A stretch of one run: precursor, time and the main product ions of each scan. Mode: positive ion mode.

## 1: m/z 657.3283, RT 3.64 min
strong (>30%): 657.328
medium (5-30%): 625.302

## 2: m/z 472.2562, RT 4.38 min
strong (>30%): 472.255
medium (5-30%): 133.088 166.086 469.248
weak (<5%): 177.111 189.041

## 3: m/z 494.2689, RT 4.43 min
strong (>30%): 494.269
medium (5-30%): 166.088 491.268 491.762

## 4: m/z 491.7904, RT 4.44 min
strong (>30%): 133.088 144.073 177.114 188.100

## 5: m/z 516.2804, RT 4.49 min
strong (>30%): 516.281
medium (5-30%): 177.113 513.282 513.780
weak (<5%): 133.084 144.079

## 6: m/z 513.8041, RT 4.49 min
strong (>30%): 133.085 144.075 166.091 177.111 188.107

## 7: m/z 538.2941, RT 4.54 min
strong (>30%): 538.297
medium (5-30%): 144.076 177.115 535.284 535.795
weak (<5%): 133.086 188.104

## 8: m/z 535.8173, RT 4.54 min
strong (>30%): 102.068 133.086 144.076 166.088 177.113 513.279
medium (5-30%): 265.163 435.218

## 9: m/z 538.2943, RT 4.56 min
strong (>30%): 538.295
medium (5-30%): 133.084 166.087 221.136 535.288 535.789

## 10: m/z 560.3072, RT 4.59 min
strong (>30%): 560.306
medium (5-30%): 133.086 144.079 177.112 221.138 557.806

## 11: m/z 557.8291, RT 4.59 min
strong (>30%): 133.088 144.076 166.088 177.113

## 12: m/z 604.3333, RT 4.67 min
strong (>30%): 604.334
medium (5-30%): 177.114 188.107 602.321
weak (<5%): 601.831

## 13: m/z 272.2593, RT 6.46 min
strong (>30%): 272.258
medium (5-30%): 104.071

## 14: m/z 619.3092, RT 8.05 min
strong (>30%): 619.308
weak (<5%): 499.365 539.352

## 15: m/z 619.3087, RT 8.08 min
strong (>30%): 619.308
medium (5-30%): 499.360
weak (<5%): 133.081

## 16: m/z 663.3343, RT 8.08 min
strong (>30%): 663.334
weak (<5%): 543.381 544.390

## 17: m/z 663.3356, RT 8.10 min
strong (>30%): 663.335
medium (5-30%): 543.389 661.404

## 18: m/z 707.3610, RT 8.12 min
strong (>30%): 707.362
medium (5-30%): 587.422 605.419 606.416 607.423

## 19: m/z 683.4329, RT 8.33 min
strong (>30%): 683.432
weak (<5%): 133.088

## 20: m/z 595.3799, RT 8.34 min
strong (>30%): 595.380
weak (<5%): 509.271

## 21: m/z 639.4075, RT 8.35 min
strong (>30%): 639.407

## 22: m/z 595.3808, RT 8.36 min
strong (>30%): 595.380
weak (<5%): 509.262

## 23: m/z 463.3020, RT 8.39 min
strong (>30%): 463.301
medium (5-30%): 337.160 397.169 451.191

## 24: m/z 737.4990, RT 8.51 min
strong (>30%): 737.500
weak (<5%): 737.377

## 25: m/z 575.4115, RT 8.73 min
strong (>30%): 575.413
weak (<5%): 215.123

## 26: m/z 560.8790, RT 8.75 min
strong (>30%): 133.087 144.075 177.112 419.232

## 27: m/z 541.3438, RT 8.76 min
strong (>30%): 541.344
medium (5-30%): 133.086 144.075 177.112 283.263 289.162 333.187 340.322
weak (<5%): 188.100 341.323 538.849 539.336

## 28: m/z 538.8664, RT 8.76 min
strong (>30%): 133.086 144.075 166.089 177.114 283.262 340.321 377.215
medium (5-30%): 333.187 341.324 375.197 399.272 419.218 427.203 525.273

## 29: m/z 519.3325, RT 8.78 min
strong (>30%): 519.331
medium (5-30%): 133.086 144.076 162.991 166.087 177.111 333.188 377.213 517.368
weak (<5%): 180.995 188.102 357.197 375.199 421.243

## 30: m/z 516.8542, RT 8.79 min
strong (>30%): 133.087 144.074 166.090 177.112 188.103 289.158 377.217
medium (5-30%): 221.134 333.188

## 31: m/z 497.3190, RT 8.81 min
strong (>30%): 497.318
medium (5-30%): 133.086 144.077 177.112 289.160 333.187
weak (<5%): 221.139 377.212 419.222 481.263 494.310

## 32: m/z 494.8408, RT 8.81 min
strong (>30%): 133.087 144.074 177.113 221.139 333.192 377.217 427.204
medium (5-30%): 166.091 178.114 289.163 334.192 421.241 481.266

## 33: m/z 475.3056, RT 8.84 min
strong (>30%): 475.304
medium (5-30%): 133.088 177.111 287.139 333.187 419.230 472.301 473.343
weak (<5%): 144.078 377.218

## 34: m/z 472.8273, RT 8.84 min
strong (>30%): 133.086 144.074 166.088 177.111 221.139 331.166 333.189
medium (5-30%): 334.183 375.205

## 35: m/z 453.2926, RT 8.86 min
strong (>30%): 453.292
medium (5-30%): 133.086 333.186 385.253 437.229 450.276 450.788

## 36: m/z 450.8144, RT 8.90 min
strong (>30%): 369.297 370.300
weak (<5%): 133.088 371.303

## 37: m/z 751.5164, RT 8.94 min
strong (>30%): 751.517

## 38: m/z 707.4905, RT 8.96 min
strong (>30%): 707.490

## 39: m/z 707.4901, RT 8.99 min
strong (>30%): 707.491
weak (<5%): 177.111

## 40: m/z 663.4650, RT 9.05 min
strong (>30%): 663.465
weak (<5%): 661.409

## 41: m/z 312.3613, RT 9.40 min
strong (>30%): 135.044 161.097
medium (5-30%): 136.047 146.073 147.045 162.099 177.056 312.363

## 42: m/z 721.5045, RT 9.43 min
strong (>30%): 721.506
medium (5-30%): 283.259

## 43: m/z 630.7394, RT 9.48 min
strong (>30%): 133.088 166.091 177.114 333.185
medium (5-30%): 102.064 117.089 161.115 188.104 221.137 265.154 289.157

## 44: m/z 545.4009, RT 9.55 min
strong (>30%): 545.402
weak (<5%): 545.821

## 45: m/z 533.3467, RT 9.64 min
strong (>30%): 533.345
medium (5-30%): 133.089 144.077 177.110 333.188 531.388

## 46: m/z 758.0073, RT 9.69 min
strong (>30%): 102.065 133.086 144.076 166.091 177.113 188.102 210.119 221.140 289.163 701.403
medium (5-30%): 178.115 232.125 333.185 419.233

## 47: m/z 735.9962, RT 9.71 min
strong (>30%): 133.085 144.075 166.090 177.112 188.103 210.116 221.137 289.160
medium (5-30%): 161.113 232.130 265.160 333.185 567.291

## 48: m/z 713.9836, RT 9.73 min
strong (>30%): 133.087 144.077 166.090 177.114 221.138 289.162 333.190
medium (5-30%): 155.098 188.102 210.112 254.141 463.252 590.869 701.398

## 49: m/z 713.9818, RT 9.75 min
strong (>30%): 133.086 144.076 166.088 177.111 188.104 221.140 289.166
medium (5-30%): 232.133 331.174

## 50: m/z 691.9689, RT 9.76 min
strong (>30%): 133.086 144.078 166.089 177.114 188.104 221.139 289.164
medium (5-30%): 155.098 199.093 210.114 278.209 333.189 375.201 657.381

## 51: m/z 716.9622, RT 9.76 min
strong (>30%): 716.963
medium (5-30%): 166.090 177.113 210.117 221.142 232.134

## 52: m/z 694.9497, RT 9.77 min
strong (>30%): 694.950
medium (5-30%): 133.087 144.076 166.089 177.114 232.127 289.160 333.189 692.499
weak (<5%): 175.094 188.103 210.117 377.212 691.486

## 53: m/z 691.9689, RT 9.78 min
strong (>30%): 133.087 144.077 166.088 177.113 221.136 289.162 333.187
medium (5-30%): 102.067 134.092 146.093 188.102 232.130 265.163 377.212

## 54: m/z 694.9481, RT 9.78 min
strong (>30%): 694.946
medium (5-30%): 133.085 144.076 166.089 177.112 692.494
weak (<5%): 210.117 221.136 232.127 254.146 289.163 377.210 613.342 691.496

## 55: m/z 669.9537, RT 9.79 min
strong (>30%): 133.086 144.075 166.089 177.113
medium (5-30%): 175.096 178.115 188.105 210.118 221.139 225.260 232.130 289.162 333.187 377.213

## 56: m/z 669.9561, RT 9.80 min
strong (>30%): 133.086 144.076 166.088 177.113 188.100 221.138 289.164 333.189
medium (5-30%): 124.080 178.112 210.116 331.176 377.216 507.274

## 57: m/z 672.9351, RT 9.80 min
strong (>30%): 672.934
medium (5-30%): 133.085 144.076 166.088
weak (<5%): 134.091 175.095 177.112 188.103 221.133 232.130 333.188 375.193 479.241

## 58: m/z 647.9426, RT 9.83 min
strong (>30%): 133.087 144.077 177.112 221.138
medium (5-30%): 166.089 188.100 199.097 219.126 289.162 331.169 333.187 377.214 463.254 613.328

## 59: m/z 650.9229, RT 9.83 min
strong (>30%): 650.922
medium (5-30%): 177.112
weak (<5%): 133.086 134.090 144.080 166.089 188.104 210.113 221.137 232.128 333.188 375.193 647.472 648.471

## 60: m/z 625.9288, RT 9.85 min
strong (>30%): 133.086 144.078 166.090 177.113 221.137 333.184
medium (5-30%): 102.068 175.096 178.115 188.104 210.115 223.147 289.159 613.341

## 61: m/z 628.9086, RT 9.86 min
strong (>30%): 628.907
medium (5-30%): 133.085 144.075 177.111 188.102
weak (<5%): 117.089 166.091 210.111 221.135 289.159 333.186 613.335

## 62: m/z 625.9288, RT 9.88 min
strong (>30%): 133.087 144.077 166.089 177.111 188.104 289.162
medium (5-30%): 102.068 124.079 221.141 265.164 333.189 393.218

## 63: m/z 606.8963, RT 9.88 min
strong (>30%): 606.895
medium (5-30%): 144.078 166.087 177.112 289.157
weak (<5%): 133.086 232.131 604.444

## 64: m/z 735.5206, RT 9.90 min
strong (>30%): 735.520
weak (<5%): 606.882

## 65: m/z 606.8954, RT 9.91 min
strong (>30%): 606.896
medium (5-30%): 133.086 144.078 177.111 188.100 289.156 603.443 604.444

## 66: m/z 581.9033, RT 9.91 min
strong (>30%): 133.086 144.077 166.090 177.111 188.101 221.134 333.196 569.318
medium (5-30%): 155.097 210.121 289.161 309.189 375.194

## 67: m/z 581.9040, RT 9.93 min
strong (>30%): 133.087 144.077 166.090 177.111 188.104 210.116 221.138 289.158
medium (5-30%): 175.089 178.113 287.146 333.190 377.213 569.318

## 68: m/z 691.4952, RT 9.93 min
strong (>30%): 691.494

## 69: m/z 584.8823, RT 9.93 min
strong (>30%): 584.884
medium (5-30%): 166.092 177.111
weak (<5%): 133.086 144.075 210.121 289.159 311.299 333.189 377.231 463.266

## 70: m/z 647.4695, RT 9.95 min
strong (>30%): 647.470
weak (<5%): 646.733

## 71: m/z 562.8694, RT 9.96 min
strong (>30%): 560.419 562.868
medium (5-30%): 133.086 144.077 177.113 559.417
weak (<5%): 166.088 188.101 289.162 333.196

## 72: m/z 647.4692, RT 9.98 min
strong (>30%): 647.469

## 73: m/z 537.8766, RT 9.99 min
strong (>30%): 133.086 144.077 166.089 177.112 188.101 221.140 289.159 525.284
medium (5-30%): 124.081 178.113 243.123 333.187 375.199 481.260

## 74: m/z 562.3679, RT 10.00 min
strong (>30%): 559.417 560.418 562.367
medium (5-30%): 166.091 283.269
weak (<5%): 289.162

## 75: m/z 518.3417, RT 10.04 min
strong (>30%): 515.390 516.394 518.340
weak (<5%): 144.074

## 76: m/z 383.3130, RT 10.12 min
strong (>30%): 383.313
medium (5-30%): 368.385

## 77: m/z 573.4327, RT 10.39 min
strong (>30%): 573.433
medium (5-30%): 571.416

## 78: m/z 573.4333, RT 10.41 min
strong (>30%): 573.432
medium (5-30%): 571.419

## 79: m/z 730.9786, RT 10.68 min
strong (>30%): 730.977
medium (5-30%): 133.086 144.076 165.058 166.092 333.189 377.208 657.366 729.007

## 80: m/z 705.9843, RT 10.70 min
strong (>30%): 133.086 144.078 177.113 188.103 221.137 375.194 377.211 413.282 421.237 429.273 657.373
medium (5-30%): 166.091 336.258

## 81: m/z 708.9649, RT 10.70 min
strong (>30%): 708.963
medium (5-30%): 133.088 144.077 166.092 188.102 333.191
weak (<5%): 177.112 210.115 375.201 377.218

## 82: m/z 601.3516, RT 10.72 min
strong (>30%): 189.055
medium (5-30%): 135.044 161.060 161.096 190.058 281.154 282.159 295.097 321.148 322.151

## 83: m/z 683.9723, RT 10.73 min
strong (>30%): 133.086 144.078 166.089 177.111 188.102 210.114 221.139 378.216 421.235
medium (5-30%): 117.089 199.130 232.120 309.193 377.216

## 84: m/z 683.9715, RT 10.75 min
strong (>30%): 133.086 144.076 177.112
medium (5-30%): 117.089 166.092 188.100 210.121 221.137 254.134 333.194 569.322

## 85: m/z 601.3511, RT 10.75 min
strong (>30%): 135.044 189.054 215.107 256.109 295.095
medium (5-30%): 136.047 161.063 161.097 190.061 216.112 257.115 296.099 321.149 471.220

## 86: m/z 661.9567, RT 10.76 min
strong (>30%): 133.084 144.076 166.090 177.114 210.116 265.161 333.192 377.216
medium (5-30%): 232.127 314.238

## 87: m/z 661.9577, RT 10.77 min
strong (>30%): 133.086 144.077 166.089 177.113 221.139 377.214 659.474
medium (5-30%): 188.102 210.116 232.129 333.182 421.236 455.339 660.448

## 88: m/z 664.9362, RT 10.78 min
strong (>30%): 664.936
medium (5-30%): 133.085 166.089 377.206
weak (<5%): 134.093 177.110 188.099 210.114 421.238

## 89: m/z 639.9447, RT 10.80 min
strong (>30%): 133.086 144.075 166.091 177.112 333.191 377.215 421.242
medium (5-30%): 188.104 210.117 221.139 265.160

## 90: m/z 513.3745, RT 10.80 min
strong (>30%): 513.377
medium (5-30%): 511.400

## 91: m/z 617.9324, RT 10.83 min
strong (>30%): 133.084 144.074 177.113 377.218 615.442
medium (5-30%): 102.066 188.102 210.115 221.140 333.186 421.239 463.259 471.319 499.360

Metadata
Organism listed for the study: Homo sapiens
Acquired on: maXis
This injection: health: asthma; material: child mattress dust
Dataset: Mattress Dust
Repository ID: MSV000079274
